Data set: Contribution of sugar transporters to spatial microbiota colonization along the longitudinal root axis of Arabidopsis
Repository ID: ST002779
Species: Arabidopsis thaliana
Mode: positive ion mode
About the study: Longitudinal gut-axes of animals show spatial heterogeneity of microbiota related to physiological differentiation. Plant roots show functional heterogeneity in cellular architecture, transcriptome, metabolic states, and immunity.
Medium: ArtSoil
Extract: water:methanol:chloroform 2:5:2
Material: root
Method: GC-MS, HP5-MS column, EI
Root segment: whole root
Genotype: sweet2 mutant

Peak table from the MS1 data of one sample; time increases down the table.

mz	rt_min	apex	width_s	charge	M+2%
297.2	20.11	3.0e3	2	1	-
386.2	20.11	2.6e3	2	-	-
295.1	20.33	4.0e3	2	-	-
221.1	20.33	7.9e3	2	1	15
369.1	20.33	2.4e3	2	1	-
314.1	20.51	2.8e3	2	-	-
242.0	20.52	3.4e3	2	-	-
361.1	20.52	4.9e3	2	1	-
451.0	20.54	2.9e3	2	1	-
348.1	20.54	3.8e3	2	1	15
355.1	20.54	3.3e3	2	1	-
259.0	20.54	2.3e3	2	1	21
112.1	20.57	1.3e4	2	-	-
71.1	20.57	1.1e4	2	-	-
83.1	20.57	6.8e3	2	-	-
98.1	20.57	5.0e3	2	-	-
84.1	20.57	4.7e3	2	-	-
97.1	20.57	3.7e3	3	-	-
70.1	20.58	1.2e4	2	-	-
113.1	20.58	6.4e3	2	1	-
139.0	20.58	4.1e3	1	1	-
143.0	20.58	4.0e3	2	-	-
297.2	20.58	3.9e3	2	1	-
203.1	20.58	3.4e3	2	-	-
166.1	20.58	2.9e3	2	-	-
158.1	20.58	2.7e3	2	-	-
125.0	20.58	2.5e3	2	-	-
157.0	20.58	2.5e3	5	-	-
331.0	20.58	3.0e3	3	-	-
191.0	20.58	1.1e4	2	1	-
169.0	20.58	3.9e3	2	-	-
271.0	20.58	3.5e3	2	1	-
117.0	20.58	7.0e3	2	-	-
243.0	20.58	3.0e3	2	-	-
116.0	20.58	2.4e3	2	-	-
305.1	20.66	3.0e3	2	-	-
160.0	20.66	2.7e3	2	-	-
218.1	20.67	6.5e3	2	-	-
103.0	20.67	6.1e3	3	-	-
169.0	20.67	5.3e3	2	-	-
219.1	20.67	4.0e3	2	-	-
243.1	20.67	3.6e3	2	-	-
189.0	20.67	3.6e3	2	-	-
333.1	20.67	3.0e3	2	-	-
451.2	20.67	2.6e3	2	-	-
143.0	20.67	2.5e3	2	-	-
271.1	20.67	4.7e3	2	1	22
494.2	20.67	4.6e3	2	1	27
245.1	20.67	3.2e3	2	-	-
319.1	20.67	3.0e3	4	-	-
204.1	20.72	1.3e4	2	-	-
117.0	20.72	1.3e4	2	1	-
425.4	20.72	9.7e3	1	1	12
132.1	20.72	8.3e3	2	-	-
145.0	20.72	7.2e3	3	-	-
440.4	20.72	3.2e3	1	1	13
361.2	20.72	1.1e4	2	1	19
129.0	20.72	8.3e3	2	-	-
201.1	20.72	2.7e3	2	-	-
353.1	20.74	2.2e3	2	-	-
369.1	20.74	1.5e4	2	1	25
267.0	20.74	1.3e4	2	1	22
415.0	20.74	1.0e4	2	-	-
327.0	20.74	1.0e4	2	1	23
324.9	20.74	7.1e3	2	1	-
205.0	20.74	6.7e3	3	-	-
265.0	20.74	6.4e3	2	-	-
279.0	20.74	5.3e3	2	-	-
399.0	20.74	4.5e3	2	-	-
475.0	20.74	3.7e3	2	1	-
417.0	20.74	3.2e3	2	1	16
461.0	20.74	3.0e3	2	1	-
206.0	20.74	2.8e3	3	-	-
413.1	20.74	2.4e3	2	-	-
505.2	20.74	1.2e4	2	1	17
401.0	20.74	1.1e4	2	1	28
416.1	20.74	4.8e3	2	-	-
339.0	20.74	4.5e3	2	1	-
489.1	20.74	2.9e3	2	-	-
280.1	20.74	2.6e3	2	-	-
204.1	20.85	1.3e4	2	-	-
361.2	20.85	7.7e3	2	-	-
362.1	20.86	3.3e3	2	-	-
169.0	20.93	3.7e3	2	1	-
243.1	20.93	2.9e3	2	-	-
196.0	20.93	2.4e3	2	-	-
271.0	20.94	2.5e3	2	1	-
361.2	20.94	1.0e4	2	1	19
451.1	20.99	2.8e3	2	1	20
312.1	21.00	2.7e3	2	-	-
361.2	21.01	6.7e3	2	1	18
197.0	21.05	2.5e3	2	-	-
361.2	21.07	4.9e3	2	-	-
369.1	21.10	2.4e3	2	1	29
221.1	21.10	7.4e3	2	1	21
295.1	21.11	4.2e3	1	1	-
82.0	21.11	2.9e3	2	-	-
109.0	21.11	3.2e3	2	-	-
113.1	21.11	3.2e3	2	-	-
132.0	21.11	3.1e3	2	-	-
201.1	21.12	1.3e4	2	1	-
111.1	21.12	7.9e3	2	-	-
129.0	21.12	7.7e3	2	-	-
357.3	21.12	7.1e3	2	1	-
117.0	21.12	6.7e3	2	1	-
83.1	21.12	6.4e3	2	-	-
213.1	21.12	6.1e3	2	1	-
247.1	21.12	5.8e3	2	1	-
145.0	21.12	5.5e3	2	-	-
95.1	21.12	5.1e3	2	-	-
85.1	21.12	5.1e3	2	-	-
98.0	21.12	4.4e3	2	-	-
70.0	21.12	3.8e3	2	-	-
143.0	21.12	3.7e3	2	-	-
157.0	21.12	3.4e3	2	-	-
84.1	21.12	3.2e3	2	-	-
123.1	21.12	2.7e3	2	-	-
99.0	21.12	2.7e3	2	-	-
172.0	21.12	2.6e3	1	-	-
325.2	21.12	2.5e3	2	1	-
215.1	21.12	2.4e3	2	-	-
170.0	21.12	2.4e3	2	-	-
341.3	21.12	9.5e3	2	1	-
97.1	21.12	6.8e3	2	-	-
71.1	21.12	5.8e3	2	-	-
159.1	21.12	4.4e3	1	1	-
139.1	21.12	3.5e3	2	-	-
112.0	21.12	3.5e3	2	-	-
246.1	21.12	3.0e3	2	-	-
229.1	21.12	2.8e3	2	-	-
156.0	21.12	2.7e3	2	-	-
497.4	21.12	2.3e3	1	1	-
125.1	21.12	2.3e3	3	-	-
361.2	21.18	5.8e3	3	1	21
109.1	21.19	4.6e3	3	-	-
81.1	21.19	4.5e3	3	-	-
82.0	21.19	4.4e3	3	-	-
126.0	21.19	2.5e3	4	-	-
201.1	21.19	1.6e4	3	1	14
69.0	21.19	1.1e4	4	-	-
129.0	21.19	1.0e4	3	-	-
117.0	21.19	9.7e3	3	1	-
83.1	21.19	8.7e3	3	-	-
213.1	21.19	8.3e3	2	1	-
97.1	21.19	8.1e3	3	-	-
71.1	21.19	7.9e3	3	-	-
159.1	21.19	7.8e3	2	1	-
145.1	21.19	7.3e3	2	-	-
247.1	21.19	7.0e3	3	1	-
98.1	21.19	6.8e3	3	-	-
95.1	21.19	6.2e3	3	-	-
85.1	21.19	6.1e3	3	-	-
143.0	21.19	5.6e3	2	1	-
229.1	21.19	5.3e3	2	-	-
70.1	21.19	5.0e3	2	-	-
169.1	21.19	4.9e3	3	-	-
231.1	21.19	4.6e3	2	-	-
139.1	21.19	4.5e3	3	-	-
113.1	21.19	4.3e3	3	-	-
172.1	21.19	4.3e3	2	-	-
91.0	21.19	4.0e3	3	-	-
228.1	21.19	3.7e3	2	-	-
171.0	21.19	3.6e3	2	-	-
170.1	21.19	3.2e3	2	-	-
215.1	21.19	3.1e3	3	-	-
266.2	21.19	3.0e3	3	-	-
125.1	21.19	2.8e3	4	-	-
67.0	21.19	2.8e3	4	-	-
341.2	21.20	1.5e4	2	1	-
357.3	21.20	1.2e4	3	1	9
131.0	21.20	1.0e4	2	-	-
132.0	21.20	5.6e3	3	-	-
112.1	21.20	5.4e3	3	-	-
246.1	21.20	4.9e3	2	-	-
84.0	21.20	3.9e3	3	-	-
173.1	21.20	3.9e3	3	-	-
157.1	21.20	3.5e3	3	-	-
154.0	21.20	2.7e3	3	-	-
123.1	21.20	3.7e3	3	-	-
497.4	21.20	3.2e3	3	1	13
99.1	21.21	3.8e3	3	-	-
148.0	21.21	2.0e4	2	-	-
111.1	21.21	1.1e4	3	-	-
185.1	21.21	9.2e3	2	1	12
395.4	21.21	2.6e3	2	1	-
156.1	21.22	4.7e3	3	-	-
324.2	21.22	3.7e3	2	-	-
414.3	21.22	3.2e3	2	1	18
325.2	21.22	3.0e3	3	-	-
332.1	21.33	2.4e3	2	-	-
357.1	21.40	2.3e3	3	-	-
103.0	21.40	9.8e3	2	1	-
263.1	21.40	2.6e3	2	1	-
129.0	21.40	9.2e3	2	-	-
179.0	21.40	7.3e3	2	-	-
331.1	21.40	6.1e3	2	-	-
119.0	21.40	5.7e3	2	-	-
137.0	21.40	4.9e3	2	-	-
189.0	21.40	4.7e3	2	-	-
233.1	21.40	4.7e3	2	-	-
319.1	21.40	4.2e3	2	1	23
169.0	21.40	3.9e3	2	-	-
105.0	21.40	3.5e3	3	-	-
243.1	21.40	3.3e3	2	-	-
159.0	21.40	3.3e3	2	-	-
173.0	21.40	3.1e3	2	-	-
220.0	21.40	3.0e3	2	-	-
305.1	21.40	2.8e3	2	-	-
229.1	21.40	2.7e3	2	-	-
231.1	21.40	2.6e3	2	-	-
157.0	21.40	2.3e3	2	-	-
138.0	21.40	2.2e3	2	-	-
218.1	21.41	8.7e3	2	-	-
219.1	21.41	5.0e3	2	-	-
361.1	21.41	4.8e3	2	1	22
203.1	21.41	2.6e3	2	-	-
327.0	21.46	9.0e3	2	1	29
266.0	21.46	2.3e3	2	-	-
341.0	21.47	2.2e4	2	1	24
279.1	21.47	4.8e3	2	-	-
339.0	21.47	4.2e3	2	-	-
399.0	21.47	3.7e3	2	1	-
475.0	21.47	3.0e3	2	-	-
489.1	21.47	2.8e3	2	1	-
206.1	21.47	2.7e3	3	-	-
280.1	21.47	2.4e3	2	-	-
431.1	21.47	1.8e4	2	1	12
369.1	21.47	1.5e4	2	1	23
267.0	21.47	1.3e4	2	1	22
401.0	21.47	9.5e3	2	1	-
415.1	21.47	9.0e3	2	1	29
505.2	21.47	8.7e3	2	1	19
265.0	21.47	5.9e3	2	-	-
325.0	21.47	5.8e3	2	1	-
145.0	21.47	3.6e3	2	-	-
403.0	21.47	2.9e3	2	1	-
461.0	21.47	2.8e3	2	1	-
577.2	21.47	2.8e3	2	1	-
297.1	21.61	4.9e3	2	1	-
357.1	21.61	4.6e3	2	1	13
239.1	21.61	4.1e3	2	1	23
137.0	21.61	3.5e3	2	-	-
159.0	21.61	2.3e3	2	-	-
361.1	21.61	4.3e3	4	-	-
189.0	21.62	3.9e3	3	-	-
197.1	21.62	5.4e3	2	-	-
143.0	21.62	2.9e3	3	-	-
231.1	21.62	4.5e3	2	-	-
169.0	21.62	4.0e3	3	-	-
243.1	21.62	3.5e3	3	-	-
291.1	21.62	2.9e3	2	1	-
203.1	21.62	2.6e3	3	-	-
271.0	21.62	2.6e3	3	-	-
129.0	21.63	1.6e4	2	1	-
218.1	21.63	1.5e4	2	-	-
103.0	21.63	9.3e3	3	-	-
289.1	21.63	9.1e3	2	1	-
319.1	21.63	7.3e3	2	1	21
219.1	21.63	6.4e3	2	-	-
230.1	21.63	6.1e3	2	-	-
265.0	21.63	4.0e3	2	-	-
233.1	21.63	3.8e3	2	-	-
306.1	21.63	3.2e3	2	-	-
273.1	21.63	2.8e3	1	1	21
259.0	21.63	2.8e3	2	-	-
199.0	21.63	2.6e3	2	-	-
245.1	21.63	2.3e3	2	-	-
318.1	21.63	1.2e4	2	-	-
433.2	21.63	9.5e3	2	1	27
305.1	21.63	9.0e3	2	-	-
293.1	21.63	4.5e3	2	-	-
343.1	21.63	3.7e3	2	-	-
157.0	21.63	2.6e3	3	-	-
569.3	21.63	2.3e3	2	1	-
232.0	21.63	2.5e3	3	-	-
221.1	21.83	8.0e3	2	-	-
295.1	21.83	3.7e3	2	1	-
369.1	21.83	2.6e3	2	1	-
161.0	21.94	4.2e3	2	-	-
156.0	21.94	2.2e3	7	-	-
205.1	21.95	1.8e4	2	-	-
309.1	21.95	1.7e4	1	1	14
331.1	21.95	1.2e4	2	1	29
131.0	21.95	1.2e4	2	-	-
117.0	21.95	1.2e4	2	1	-
149.0	21.95	1.1e4	5	-	-
189.1	21.95	9.7e3	2	-	-
232.1	21.95	9.3e3	1	-	-
293.1	21.95	7.9e3	1	-	-
157.0	21.95	7.6e3	2	-	-
143.0	21.95	5.4e3	2	1	-
119.0	21.95	4.5e3	3	-	-
163.0	21.95	4.4e3	2	-	-
257.1	21.95	4.4e3	2	1	-
233.1	21.95	4.3e3	2	-	-
101.0	21.95	3.9e3	2	-	-
251.0	21.95	3.3e3	2	-	-
109.0	21.95	3.3e3	4	-	-
145.0	21.95	3.2e3	2	-	-
116.0	21.95	3.1e3	4	-	-
247.1	21.95	3.1e3	2	-	-
132.0	21.95	3.1e3	2	-	-
259.1	21.95	3.1e3	2	-	-
223.0	21.95	2.9e3	2	-	-
181.0	21.95	2.5e3	2	-	-
113.0	21.95	2.4e3	5	-	-
227.1	21.95	2.3e3	2	-	-
323.1	21.95	2.3e3	2	-	-
183.0	21.95	2.2e3	2	-	-
319.1	21.95	1.2e4	2	1	19
229.1	21.95	1.0e4	1	-	-
231.1	21.95	8.4e3	2	-	-
235.1	21.95	7.2e3	1	-	-
294.1	21.95	6.9e3	1	-	-
203.1	21.95	6.7e3	2	-	-
155.0	21.95	6.3e3	2	-	-
305.1	21.95	6.1e3	2	-	-
236.1	21.95	5.3e3	2	-	-
230.1	21.95	4.7e3	2	-	-
241.1	21.95	4.1e3	1	-	-
252.1	21.95	4.1e3	2	-	-
237.1	21.95	3.8e3	2	1	-
115.0	21.95	3.8e3	2	-	-
89.0	21.95	3.5e3	2	-	-
295.1	21.95	3.4e3	2	1	-
234.1	21.95	3.3e3	1	-	-
162.0	21.95	2.9e3	2	-	-
345.1	21.95	2.9e3	2	-	-
190.0	21.95	2.7e3	1	-	-
72.1	21.95	2.5e3	2	-	-
139.1	21.95	2.5e3	2	-	-
317.1	21.95	2.4e3	2	-	-
201.0	21.95	2.3e3	3	-	-
159.0	21.95	2.3e3	2	-	-
189.0	21.99	6.1e3	2	-	-
291.1	21.99	3.9e3	2	1	-
190.0	21.99	3.1e3	2	-	-
523.3	21.99	2.9e3	1	1	-
344.1	21.99	2.6e3	2	-	-
305.1	21.99	1.2e4	2	-	-
230.1	21.99	1.2e4	2	-	-
433.2	21.99	1.1e4	2	1	26
318.1	21.99	9.4e3	2	-	-
293.1	21.99	7.2e3	2	-	-
265.0	21.99	7.1e3	2	1	-
231.1	21.99	5.3e3	2	-	-
306.1	21.99	4.8e3	2	-	-
307.1	21.99	2.9e3	2	1	-
319.1	22.00	9.4e3	2	1	-
354.2	22.15	2.0e4	2	-	-
267.0	22.15	1.2e4	2	1	-
205.1	22.15	6.9e3	4	-	-
339.1	22.15	5.7e3	2	1	-
450.2	22.15	5.2e3	2	1	23
145.0	22.15	3.9e3	2	-	-
280.1	22.15	3.0e3	2	-	-
251.0	22.15	2.7e3	3	-	-
203.0	22.15	2.6e3	5	-	-
341.0	22.15	2.2e4	2	1	24
369.1	22.15	1.6e4	2	1	25
327.0	22.15	9.3e3	3	1	-
415.1	22.15	8.3e3	2	1	-
401.0	22.15	7.3e3	2	1	-
265.0	22.15	6.8e3	2	-	-
279.0	22.15	5.6e3	2	-	-
325.0	22.15	5.5e3	2	-	-
417.0	22.15	2.6e3	2	1	21
235.0	22.15	2.5e3	2	-	-
475.0	22.15	2.4e3	2	1	-
460.9	22.15	2.4e3	2	-	-
503.1	22.16	2.0e4	2	1	-
505.2	22.16	8.2e3	2	1	14
399.0	22.16	4.0e3	2	-	-
489.0	22.16	2.8e3	2	1	29
266.0	22.16	2.6e3	3	-	-
403.0	22.16	2.8e3	3	-	-
143.0	22.17	2.4e3	8	-	-
129.0	22.18	9.6e3	4	-	-
103.0	22.18	8.3e3	4	-	-
271.1	22.18	8.2e3	2	-	-
117.0	22.18	5.5e3	4	-	-
189.0	22.18	5.3e3	3	-	-
231.1	22.18	4.5e3	2	-	-
229.0	22.18	2.7e3	2	-	-
169.0	22.18	1.1e4	2	1	13
218.1	22.18	9.9e3	4	-	-
243.1	22.18	6.6e3	4	1	-
319.1	22.18	5.3e3	2	-	-
157.0	22.18	4.0e3	2	-	-
559.3	22.18	3.5e3	2	1	-
272.1	22.18	2.7e3	2	-	-
245.0	22.18	2.3e3	4	-	-
315.1	22.19	4.7e3	2	1	24
230.1	22.19	3.6e3	2	-	-
315.1	22.39	2.2e3	3	-	-
378.1	22.43	2.4e3	2	1	20
221.0	22.55	7.5e3	2	1	-
295.0	22.56	3.3e3	2	-	-
369.1	22.56	2.3e3	2	-	-
361.1	22.64	3.1e3	3	1	-
